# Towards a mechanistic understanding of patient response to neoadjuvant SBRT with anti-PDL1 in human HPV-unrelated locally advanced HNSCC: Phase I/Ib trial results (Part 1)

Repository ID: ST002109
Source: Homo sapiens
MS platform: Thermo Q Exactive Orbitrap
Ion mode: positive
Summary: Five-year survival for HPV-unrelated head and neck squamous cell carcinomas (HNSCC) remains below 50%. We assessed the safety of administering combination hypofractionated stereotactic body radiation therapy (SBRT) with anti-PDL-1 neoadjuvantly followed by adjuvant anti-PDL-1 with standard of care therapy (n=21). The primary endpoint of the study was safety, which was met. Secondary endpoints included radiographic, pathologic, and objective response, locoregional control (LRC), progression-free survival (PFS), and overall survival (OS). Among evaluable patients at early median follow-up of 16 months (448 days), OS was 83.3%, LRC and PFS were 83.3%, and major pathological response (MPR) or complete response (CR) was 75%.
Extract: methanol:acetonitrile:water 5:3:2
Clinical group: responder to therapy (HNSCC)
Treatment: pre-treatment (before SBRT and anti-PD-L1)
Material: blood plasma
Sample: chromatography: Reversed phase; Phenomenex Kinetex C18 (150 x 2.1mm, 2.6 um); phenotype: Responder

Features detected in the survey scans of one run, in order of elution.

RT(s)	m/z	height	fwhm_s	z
36	744.843	1.4e5	1	-
36	388.857	1.3e5	1	-
36	313.036	1.2e5	1	-
36	715.826	1.1e5	2	-
36	558.901	1.1e5	2	-
36	542.927	1.0e5	2	-
36	626.888	9.4e4	2	-
36	218.920	8.8e4	4	-
36	137.010	8.7e4	4	-
36	317.115	8.7e4	3	-
36	610.914	8.6e4	2	-
36	343.025	8.5e4	1	-
36	678.902	7.9e4	2	-
36	135.053	6.8e4	2	-
36	181.083	6.6e4	3	-
37	710.850	2.4e5	2	-
37	559.131	2.4e5	4	1
37	820.816	2.1e5	2	-
37	896.791	2.1e5	1	-
37	189.052	1.9e5	3	-
37	301.141	1.8e5	3	-
37	778.836	1.7e5	2	-
37	676.856	1.7e5	2	-
37	642.862	1.6e5	2	-
37	974.813	1.5e5	2	-
37	930.785	1.4e5	1	-
37	633.149	1.4e5	3	1
37	422.926	1.4e5	3	-
37	216.015	1.3e5	2	-
37	207.050	1.3e5	2	-
37	846.824	1.2e5	2	-
37	812.830	1.2e5	1	-
37	338.965	8.5e4	3	-
37	723.142	8.2e4	2	-
37	420.885	6.8e4	2	-
37	810.785	2.4e5	2	1
37	616.809	2.4e5	1	-
37	105.043	2.3e5	3	-
37	658.836	2.2e5	2	-
37	852.765	2.2e5	1	-
37	912.765	1.9e5	1	-
37	946.760	1.7e5	1	-
37	290.847	1.7e5	1	-
37	490.914	1.7e5	3	-
37	624.844	1.5e5	2	-
37	188.176	1.4e5	3	-
37	632.829	1.3e5	1	-
37	888.804	1.3e5	2	-
37	761.319	1.2e5	1	2
37	616.855	9.6e4	1	-
37	506.888	8.8e4	2	-
37	101.004	8.1e4	2	-
37	248.870	6.8e4	2	-
37	548.821	2.6e5	1	-
37	232.897	2.3e5	4	-
37	183.110	2.2e5	2	-
37	166.951	2.1e5	4	-
37	426.822	1.9e5	1	-
37	197.101	1.8e5	3	-
37	684.796	1.8e5	2	-
37	970.720	1.8e5	1	-
37	302.925	1.7e5	3	-
37	84.912	1.7e5	2	-
37	640.817	1.6e5	1	-
37	257.078	1.6e5	3	-
37	82.027	1.5e5	4	-
37	233.078	1.4e5	2	-
37	170.092	1.4e5	3	-
37	160.968	1.2e5	2	-
37	758.771	1.2e5	1	-
37	325.104	1.1e5	3	-
37	213.074	9.2e4	1	-
37	195.099	9.2e4	3	-
37	354.939	8.4e4	2	-
38	428.997	2.3e5	1	-
38	165.988	2.0e5	2	-
38	285.988	1.7e5	1	-
38	312.999	1.3e5	1	-
38	306.977	9.2e4	3	-
38	192.999	2.5e5	2	-
38	337.109	2.5e5	1	-
38	399.091	2.4e5	1	-
38	300.004	2.3e5	2	-
38	281.993	2.1e5	1	-
38	371.041	1.9e5	1	-
38	376.983	1.7e5	2	-
38	375.065	1.7e5	2	-
38	232.017	1.5e5	1	-
38	305.960	1.3e5	1	-
38	387.015	1.0e5	1	-
38	87.056	8.5e4	2	-
39	132.987	2.5e5	5	-
39	315.066	2.3e5	2	-
39	298.052	1.9e5	3	-
39	171.076	1.9e5	5	-
39	394.069	1.9e5	2	-
39	293.022	1.9e5	2	-
39	214.059	1.8e5	1	-
39	229.980	1.8e5	1	-
39	372.088	1.7e5	1	-
39	284.995	1.5e5	2	-
39	221.042	1.4e5	1	-
39	355.001	1.2e5	1	-
39	115.087	1.0e5	2	-
39	303.054	1.0e5	2	-
39	248.975	1.0e5	3	-
39	157.061	2.3e5	2	-
39	96.922	1.9e5	2	-
39	385.092	1.7e5	1	-
39	249.045	1.6e5	2	-
39	97.029	1.5e5	2	-
39	112.896	1.4e5	4	-
39	294.003	1.3e5	1	-
39	287.005	1.3e5	2	-
39	166.053	1.2e5	1	-
39	248.999	1.2e5	2	-
39	280.995	1.0e5	1	-
39	131.082	1.0e5	2	-
39	69.034	9.3e4	3	-
39	365.086	9.1e4	1	-
39	139.531	2.5e5	2	-
39	117.055	1.2e5	65	-
39	82.946	1.2e5	2	-
40	141.066	2.5e5	2	-
40	143.082	1.5e5	4	-
40	193.983	1.0e5	2	-
40	101.060	9.5e4	68	-
40	112.040	7.0e4	21	-
40	81.071	6.5e4	67	-
40	277.020	1.5e5	1	-
41	163.060	2.5e5	6	-
41	215.016	2.4e5	1	-
41	158.117	2.4e5	1	-
41	189.123	2.0e5	2	-
41	148.043	1.9e5	1	-
41	219.097	1.8e5	2	-
41	170.033	1.8e5	3	-
41	228.973	1.6e5	1	-
41	233.982	1.5e5	2	-
41	210.062	1.5e5	1	-
41	129.102	1.4e5	1	-
41	88.113	1.4e5	1	-
41	143.118	1.3e5	1	-
41	118.809	1.1e5	2	-
41	259.005	1.1e5	2	-
41	174.149	1.1e5	7	-
41	154.086	1.0e5	3	-
41	115.051	1.0e5	2	-
41	142.086	1.0e5	19	-
41	200.128	9.7e4	1	-
41	124.051	9.4e4	67	-
41	112.051	8.9e4	2	-
41	139.075	8.2e4	67	-
41	128.043	7.6e4	65	-
41	155.070	7.5e4	67	-
41	209.092	7.4e4	3	-
41	174.112	7.2e4	6	-
41	180.102	5.9e4	7	-
41	156.102	5.2e4	20	-
41	73.533	4.9e4	4	-
41	114.055	2.6e5	13	-
41	214.003	2.5e5	2	-
41	293.098	2.4e5	2	-
41	115.039	2.4e5	69	-
41	156.027	2.3e5	4	-
41	129.055	2.0e5	15	-
41	257.074	1.9e5	3	-
41	176.066	1.9e5	1	-
41	187.096	1.6e5	19	-
41	127.979	1.2e5	2	-
41	111.044	1.1e5	65	-
41	87.045	1.0e5	65	-
41	103.051	1.0e5	69	-
41	159.084	9.1e4	58	-
41	169.977	9.0e4	1	-
41	100.113	9.0e4	5	-
41	69.071	8.0e4	1	-
41	100.040	8.0e4	68	-
41	172.097	6.9e4	14	-
41	185.092	6.4e4	4	-
41	190.987	5.6e4	1	-
41	139.988	1.2e5	3	-
41	184.986	8.1e4	3	-
41	215.128	7.1e4	20	-
41	240.180	6.9e4	4	-
41	176.013	6.9e4	3	-
41	128.020	6.8e4	2	-
41	111.520	6.8e4	3	-
41	196.154	6.4e4	3	-
41	178.991	6.0e4	3	-
41	337.074	5.9e4	1	-
41	180.066	5.4e4	19	-
41	138.091	4.4e4	7	-
42	127.075	8.0e4	5	-
42	171.034	6.0e4	1	-
42	190.979	5.7e4	2	-
42	310.113	5.4e4	3	-
42	112.087	4.2e4	18	-
42	582.207	1.8e5	2	-
42	304.175	1.7e5	4	-
